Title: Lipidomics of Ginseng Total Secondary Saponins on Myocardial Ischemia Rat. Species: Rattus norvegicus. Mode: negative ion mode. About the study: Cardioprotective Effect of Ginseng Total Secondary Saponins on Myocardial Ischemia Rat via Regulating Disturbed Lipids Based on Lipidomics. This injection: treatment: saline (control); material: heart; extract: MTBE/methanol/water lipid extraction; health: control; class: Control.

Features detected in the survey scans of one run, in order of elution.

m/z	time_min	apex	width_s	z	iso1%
433.236	6.76	2.2e3	9	-	-
686.233	6.76	1.8e3	13	-	-
759.213	6.78	5.1e3	19	-	-
639.211	6.78	3.4e3	13	-	-
601.269	6.78	2.2e3	25	-	-
940.647	6.78	2.1e3	20	-	-
601.297	6.78	2.0e3	19	-	-
708.214	6.78	1.7e3	12	-	-
753.196	6.78	1.5e3	12	-	-
601.195	6.78	1.4e3	13	-	-
601.333	6.78	1.2e3	10	-	-
601.339	6.78	1.1e3	12	-	-
601.179	6.78	1.0e3	9	-	-
601.382	6.78	7.3e2	9	-	-
625.255	6.79	9.9e3	14	-	-
1088.746	6.79	7.8e3	5	1	54
627.251	6.79	6.0e3	13	-	-
742.500	6.79	3.4e3	24	-	-
623.226	6.79	2.1e3	9	-	-
601.204	6.79	1.6e3	8	-	-
601.146	6.79	1.3e3	17	-	-
966.664	6.81	7.6e3	15	1	53
827.199	6.81	2.0e3	17	-	-
601.171	6.81	1.1e3	10	-	-
601.356	6.81	1.1e3	11	-	-
725.509	6.83	1.6e3	9	-	-
766.195	6.83	1.3e3	5	-	-
601.121	6.83	1.1e3	12	-	-
727.336	6.85	3.8e3	5	-	-
838.595	6.85	2.0e3	9	-	-
618.341	6.87	3.6e3	7	-	-
805.411	6.87	2.0e3	26	-	-
736.480	6.87	1.4e3	13	-	-
554.290	6.90	4.1e3	16	-	-
602.248	6.94	1.8e3	11	-	-
654.303	6.96	1.1e4	5	1	33
609.221	6.96	3.5e3	14	-	-
512.300	6.99	5.3e3	5	-	-
562.316	7.03	9.3e3	7	1	24
566.251	7.03	6.6e3	5	-	-
759.362	7.03	3.5e3	4	-	-
1100.528	7.03	2.5e3	4	-	-
663.276	7.07	1.2e4	5	1	35
522.264	7.07	5.6e3	8	-	-
530.290	7.09	2.0e3	20	-	-
755.264	7.12	1.1e4	7	1	46
855.584	7.12	5.3e3	17	-	-
823.253	7.12	2.8e3	7	-	-
645.288	7.12	2.7e3	5	-	-
627.271	7.14	5.5e3	14	1	38
618.318	7.14	5.1e3	5	1	54
949.673	7.14	3.2e3	20	-	-
828.571	7.16	2.1e3	25	-	-
590.251	7.18	6.4e3	5	-	-
939.644	7.18	4.5e3	15	-	-
636.256	7.18	3.4e3	5	-	-
904.575	7.18	3.0e3	13	-	-
1118.561	7.18	2.4e3	8	-	-
918.496	7.18	2.0e3	10	-	-
968.672	7.18	1.8e3	4	-	-
562.316	7.19	5.0e3	5	1	31
791.491	7.19	3.6e3	14	-	-
634.238	7.19	3.3e3	4	-	-
566.251	7.21	1.0e4	7	1	28
663.292	7.21	8.8e3	9	1	22
715.471	7.21	7.1e3	20	-	-
627.409	7.23	2.2e3	17	-	-
940.647	7.23	1.9e3	14	-	-
828.555	7.25	5.5e3	25	-	-
950.676	7.25	1.5e3	10	-	-
714.478	7.27	8.6e3	49	-	-
966.664	7.27	7.8e3	17	-	-
1112.610	7.29	3.5e3	4	-	-
544.350	7.29	1.7e3	9	-	-
645.305	7.32	6.3e3	4	-	-
606.303	7.32	5.8e3	7	-	-
526.316	7.32	5.7e3	7	-	-
520.269	7.34	6.5e3	5	-	-
469.237	7.34	6.4e3	7	-	-
501.240	7.34	3.1e3	5	-	-
555.273	7.36	7.4e3	5	-	-
876.589	7.36	2.5e3	4	-	-
1015.556	7.38	6.2e3	4	-	-
643.248	7.38	4.4e3	4	-	-
571.289	7.39	6.1e3	4	-	-
450.263	7.39	2.7e3	7	-	-
570.284	7.41	5.1e3	4	-	-
531.273	7.41	3.8e3	4	-	-
621.303	7.45	8.8e3	5	1	35
552.309	7.45	7.7e3	5	-	-
700.305	7.45	5.6e3	4	-	-
1199.650	7.47	9.6e3	6	-	-
1043.567	7.50	3.3e3	8	-	-
588.314	7.54	1.1e4	6	1	32
1068.573	7.54	3.1e3	10	-	-
1050.605	7.55	1.0e4	5	1	53
1135.597	7.55	9.4e3	5	-	-
1071.543	7.55	7.7e3	4	-	-
533.804	7.55	4.8e3	8	-	-
603.269	7.55	2.4e3	5	-	-
524.780	7.57	4.6e3	4	-	-
544.265	7.59	5.5e3	5	-	-
1047.544	7.61	1.1e4	6	1	62
512.781	7.61	4.6e3	5	-	-
1026.813	7.61	2.2e3	5	-	-
552.308	7.62	5.5e3	4	-	-
596.298	7.62	3.5e3	6	-	-
501.291	7.62	1.8e3	5	-	-
621.303	7.64	8.4e3	7	-	-
1087.596	7.64	6.4e3	4	-	-
504.309	7.66	4.7e3	6	-	-
521.804	7.66	4.2e3	8	-	-
632.317	7.67	9.3e3	6	-	-
826.557	7.67	7.0e3	13	-	-
1111.596	7.67	6.2e3	10	1	72
481.236	7.67	2.7e3	5	-	-
656.317	7.69	1.1e4	6	-	-
1026.605	7.69	7.2e3	5	1	56
1135.597	7.69	6.2e3	6	1	57
1002.605	7.69	5.2e3	6	-	-
1070.616	7.71	5.1e3	5	-	-
982.520	7.71	4.4e3	8	-	-
534.283	7.73	3.8e3	15	-	-
495.242	7.73	3.5e3	9	-	-
588.413	7.73	1.4e3	5	-	-
953.494	7.74	1.0e4	4	1	74
958.521	7.74	8.7e3	8	1	53
522.283	7.74	8.6e3	8	-	-
1093.624	7.74	6.6e3	5	-	-
544.265	7.74	6.0e3	6	-	-
999.542	7.76	9.4e3	4	-	-
905.494	7.76	8.1e3	5	-	-
1054.540	7.76	6.5e3	7	-	-
943.476	7.78	5.0e3	7	-	-
471.245	7.79	7.1e3	9	-	-
486.268	7.79	6.0e3	6	-	-
1003.686	7.79	4.4e3	5	-	-
495.272	7.79	2.0e3	6	-	-
994.517	7.81	1.1e4	9	1	53
471.754	7.81	1.1e4	6	-	-
459.755	7.81	9.5e3	6	-	-
1030.540	7.81	5.9e3	9	-	-
484.268	7.81	2.8e3	7	-	-
960.555	7.82	7.2e3	7	-	-
1051.578	7.82	3.9e3	12	-	-
895.483	7.82	3.0e3	5	1	75
1006.538	7.84	7.7e3	8	1	71
477.765	7.84	4.8e3	4	-	-
483.263	7.84	4.5e3	11	-	-
1026.603	7.84	2.7e3	6	-	-
483.288	7.84	2.6e3	5	-	-
971.609	7.86	6.9e3	4	-	-
941.489	7.86	4.9e3	7	-	-
1009.558	7.86	4.9e3	6	-	-
1046.628	7.86	4.0e3	8	-	-
1150.758	7.86	2.9e3	9	-	-
483.332	7.86	1.7e3	7	-	-
977.512	7.87	6.1e3	6	1	46
1046.591	7.87	5.4e3	4	-	-
472.248	7.87	3.8e3	5	-	-
447.244	7.87	3.2e3	6	-	-
1016.598	7.89	1.1e4	6	-	-
1028.619	7.89	1.0e4	5	1	46
1040.598	7.89	6.4e3	7	-	-
559.286	7.89	4.5e3	5	-	-
992.595	7.89	4.3e3	5	-	-
1052.619	7.91	8.7e3	4	-	-
592.264	7.91	2.1e3	4	-	-
958.536	7.93	7.2e3	5	-	-
998.627	7.93	3.2e3	7	-	-
927.544	7.94	7.7e3	4	-	-
1054.538	7.94	3.0e3	3	-	-
939.641	7.94	2.4e3	8	-	-
572.298	7.96	9.5e3	7	-	-
1027.575	7.96	6.6e3	6	1	69
966.659	7.96	4.6e3	8	-	-
742.497	7.96	2.0e3	10	-	-
1058.570	8.00	1.0e4	4	1	44
535.284	8.00	6.9e3	6	-	-
1005.545	8.00	5.5e3	6	-	-
1041.564	8.01	1.0e4	5	1	56
1054.635	8.01	6.3e3	5	1	71
1034.572	8.01	5.0e3	6	1	64
645.262	8.01	3.6e3	5	-	-
615.348	8.03	1.1e4	5	-	-
1078.635	8.03	4.6e3	4	-	-
1007.562	8.05	8.0e3	5	-	-
966.583	8.05	5.7e3	9	-	-
1110.682	8.05	4.4e3	3	-	-
624.291	8.05	3.1e3	4	-	-
996.613	8.05	3.0e3	6	-	-
502.310	8.05	2.2e3	6	-	-
658.332	8.05	2.1e3	5	-	-
1085.678	8.07	1.0e4	5	1	53
557.320	8.07	7.5e3	6	-	-
942.584	8.07	5.1e3	6	-	-
1096.587	8.07	3.5e3	4	-	-
530.301	8.07	2.7e3	4	-	-
990.585	8.07	2.2e3	4	-	-
592.352	8.07	1.9e3	4	-	-
676.305	8.09	7.5e3	5	-	-
565.253	8.09	3.4e3	5	-	-
540.229	8.09	2.0e3	6	-	-
572.298	8.12	9.4e3	5	-	-
1015.598	8.12	7.4e3	4	-	-
1018.615	8.12	6.6e3	5	1	69
583.336	8.12	3.4e3	4	-	-
791.489	8.12	2.2e3	5	-	-
506.325	8.14	1.1e4	5	1	41
930.583	8.14	4.9e3	5	-	-
1001.558	8.14	4.0e3	5	-	-
603.267	8.14	1.9e3	12	-	-
1036.588	8.16	1.1e4	6	1	75
955.578	8.16	1.1e4	5	-	-
566.323	8.16	6.0e3	9	-	-
486.812	8.16	4.0e3	5	-	-
1023.641	8.16	4.0e3	6	-	-
666.058	8.16	2.9e3	5	-	-
509.352	8.16	1.5e3	9	-	-
1098.624	8.17	5.4e3	8	-	-
977.562	8.17	2.9e3	8	-	-
919.531	8.19	9.5e3	5	-	-
1041.565	8.19	7.0e3	5	-	-
535.284	8.19	3.5e3	7	-	-
614.345	8.21	1.1e4	4	-	-
981.544	8.21	4.6e3	10	-	-
967.662	8.21	2.0e3	5	-	-
953.559	8.22	5.9e3	8	-	-
509.311	8.22	4.6e3	7	-	-
983.561	8.22	4.0e3	4	-	-
509.252	8.22	2.6e3	6	-	-
955.527	8.24	1.0e4	4	1	37
1010.570	8.24	9.2e3	7	-	-
918.583	8.24	6.6e3	4	-	-
833.494	8.24	6.2e3	5	-	-
869.492	8.26	8.7e3	8	1	49
897.525	8.26	8.5e3	5	-	-
524.277	8.26	8.3e3	23	-	-
926.554	8.26	6.1e3	5	-	-
423.755	8.26	5.2e3	5	-	-
948.532	8.26	3.2e3	7	-	-
502.293	8.28	1.2e4	6	-	-
473.267	8.28	1.0e4	4	-	-
451.276	8.28	6.7e3	5	-	-
478.796	8.28	6.2e3	4	-	-
1027.575	8.28	3.5e3	6	-	-
847.570	8.29	1.3e3	6	-	-
1047.640	8.31	1.1e4	6	1	57
944.536	8.31	1.1e3	5	-	-
566.324	8.33	8.0e3	6	1	26
1067.628	8.33	7.6e3	14	1	76
510.282	8.33	3.8e3	12	-	-
500.278	8.36	7.6e3	25	1	33
702.320	8.36	7.3e3	5	-	-
583.335	8.36	5.6e3	6	-	-
921.526	8.36	4.1e3	9	-	-
1018.614	8.38	5.6e3	4	-	-
860.547	8.38	2.8e3	4	-	-
714.477	8.40	8.4e3	49	-	-
974.549	8.40	2.6e3	13	-	-
552.308	8.42	8.3e3	5	-	-
976.567	8.42	6.3e3	6	1	62
1031.612	8.42	2.4e3	5	-	-
526.351	8.44	9.5e3	4	-	-
1029.591	8.44	9.2e3	6	1	69
959.647	8.44	3.3e3	5	-	-
614.267	8.45	9.7e3	10	1	34
1025.656	8.45	9.3e3	4	1	69
818.499	8.45	8.9e3	6	1	41
1017.702	8.45	6.8e3	8	1	83
966.661	8.45	4.8e3	25	1	77
1130.787	8.45	3.8e3	5	-	-
1078.621	8.45	3.0e3	5	-	-
1003.576	8.45	3.0e3	10	-	-
999.567	8.45	1.3e3	10	-	-
478.797	8.47	9.1e3	5	-	-
479.289	8.47	8.6e3	5	-	-
1047.563	8.47	8.3e3	6	1	60
1080.555	8.47	4.0e3	6	1	75
562.255	8.47	3.7e3	6	-	-
915.583	8.47	3.6e3	4	-	-
960.570	8.47	1.7e3	6	-	-
563.270	8.49	3.2e3	5	-	-
535.303	8.49	2.9e3	9	-	-
684.347	8.49	2.1e3	9	-	-
917.599	8.52	4.8e3	4	-	-
1018.535	8.52	3.6e3	3	-	-
939.641	8.52	3.2e3	28	-	-
959.560	8.52	1.8e3	14	-	-
873.526	8.54	6.9e3	10	-	-
504.309	8.54	5.7e3	8	-	-
970.615	8.54	4.5e3	5	1	68
528.266	8.54	1.5e3	4	-	-
585.241	8.56	6.4e3	11	-	-
493.274	8.56	4.6e3	4	-	-
449.770	8.56	2.8e3	5	-	-
1127.771	8.58	6.7e3	10	1	52
664.284	8.58	4.2e3	6	-	-
534.244	8.58	3.6e3	4	-	-
525.281	8.58	3.2e3	6	-	-
485.267	8.58	2.8e3	5	-	-
548.380	8.58	2.6e3	5	-	-
1068.552	8.58	2.6e3	8	-	-
958.615	8.60	1.1e4	5	1	58
536.299	8.60	8.2e3	6	1	27
499.282	8.60	6.8e3	6	-	-
1037.657	8.60	4.8e3	5	-	-
828.569	8.60	1.3e3	23	-	-
622.333	8.61	6.7e3	5	-	-
826.538	8.61	1.5e3	10	-	-
517.247	8.63	2.6e3	12	-	-
653.229	8.63	2.3e3	12	-	-
949.558	8.65	9.1e3	7	1	62
1071.577	8.65	4.8e3	5	-	-
1199.650	8.65	3.6e3	4	-	-
660.348	8.65	3.3e3	4	-	-
736.479	8.65	1.8e3	12	-	-
940.644	8.65	1.5e3	19	-	-
827.561	8.67	8.5e3	32	-	-
1099.613	8.67	8.3e3	5	1	57
735.294	8.67	7.1e3	7	-	-
554.326	8.67	1.6e3	8	-	-
916.570	8.69	5.6e3	7	-	-
715.470	8.69	5.4e3	47	1	54
828.553	8.69	5.2e3	28	1	49
1066.622	8.69	4.3e3	7	-	-
599.270	8.69	1.1e3	7	-	-
567.271	8.71	1.0e4	8	1	22
534.282	8.71	8.9e3	5	-	-
504.309	8.71	8.6e3	4	-	-
552.367	8.71	4.9e3	7	-	-
966.586	8.71	3.5e3	5	-	-
485.283	8.71	2.7e3	9	-	-
949.671	8.72	3.4e3	19	-	-
791.490	8.72	3.3e3	23	-	-
572.298	8.72	3.0e3	5	-	-
586.316	8.72	2.5e3	5	-	-
426.788	8.72	1.1e3	8	-	-
904.574	8.74	2.1e3	26	-	-
546.282	8.76	1.0e4	8	-	-
974.577	8.76	3.1e3	4	-	-
627.408	8.76	1.9e3	13	-	-
592.287	8.78	5.2e3	5	-	-
614.269	8.78	3.9e3	7	-	-
462.299	8.78	2.8e3	5	-	-
805.410	8.78	2.0e3	11	-	-
663.501	8.80	5.3e3	4	-	-
464.315	8.80	4.9e3	3	-	-
530.371	8.80	4.6e3	7	-	-
538.316	8.80	4.2e3	4	-	-
437.268	8.83	9.1e3	8	1	28
554.326	8.83	7.4e3	5	-	-
580.363	8.83	5.9e3	5	-	-
505.255	8.83	4.0e3	5	-	-
623.237	8.85	3.4e3	26	-	-
471.252	8.85	2.7e3	10	-	-
662.279	8.85	2.0e3	40	-	-
683.258	8.87	2.0e3	7	-	-
656.319	8.89	9.8e2	11	-	-
960.634	8.91	2.9e3	4	-	-
704.337	8.92	1.0e4	7	-	-
585.353	8.92	5.1e3	4	-	-
772.325	8.92	4.3e3	5	-	-
612.369	8.92	1.8e3	8	-	-
592.266	8.94	1.9e3	19	-	-
787.532	8.98	5.6e3	4	1	39
589.335	8.98	2.8e3	20	-	-
554.326	9.00	9.6e3	4	-	-
661.275	9.00	7.1e3	52	-	-
579.292	9.00	6.4e3	5	-	-
618.378	9.00	2.9e3	5	-	-
603.271	9.00	1.4e3	7	-	-
992.623	9.02	4.9e3	4	-	-
684.272	9.02	3.8e3	5	-	-
838.594	9.02	2.2e3	43	-	-
501.282	9.02	1.3e3	9	-	-
983.609	9.03	1.1e4	4	-	-
616.284	9.03	1.1e4	5	1	20
752.259	9.03	2.8e3	4	-	-
684.409	9.05	5.0e3	4	-	-
530.325	9.07	4.9e3	4	-	-
840.311	9.07	3.1e3	5	-	-
950.676	9.07	2.1e3	22	-	-
772.323	9.09	5.5e3	9	-	-
453.266	9.09	3.9e3	11	-	-
946.640	9.11	7.6e3	5	-	-
626.320	9.11	4.0e3	5	-	-
720.311	9.11	2.6e3	6	-	-
652.322	9.12	6.4e3	7	-	-
569.375	9.12	4.3e3	4	-	-
568.066	9.12	1.5e3	4	-	-
568.662	9.12	1.5e3	4	-	-
567.981	9.12	1.0e3	6	-	-
922.639	9.14	9.8e3	6	1	53
558.333	9.14	7.0e3	7	-	-
453.303	9.14	6.6e3	5	-	-
545.864	9.14	5.0e3	4	-	-
783.519	9.14	4.5e3	9	-	-
653.339	9.14	3.7e3	6	-	-
1124.620	9.14	3.4e3	5	-	-
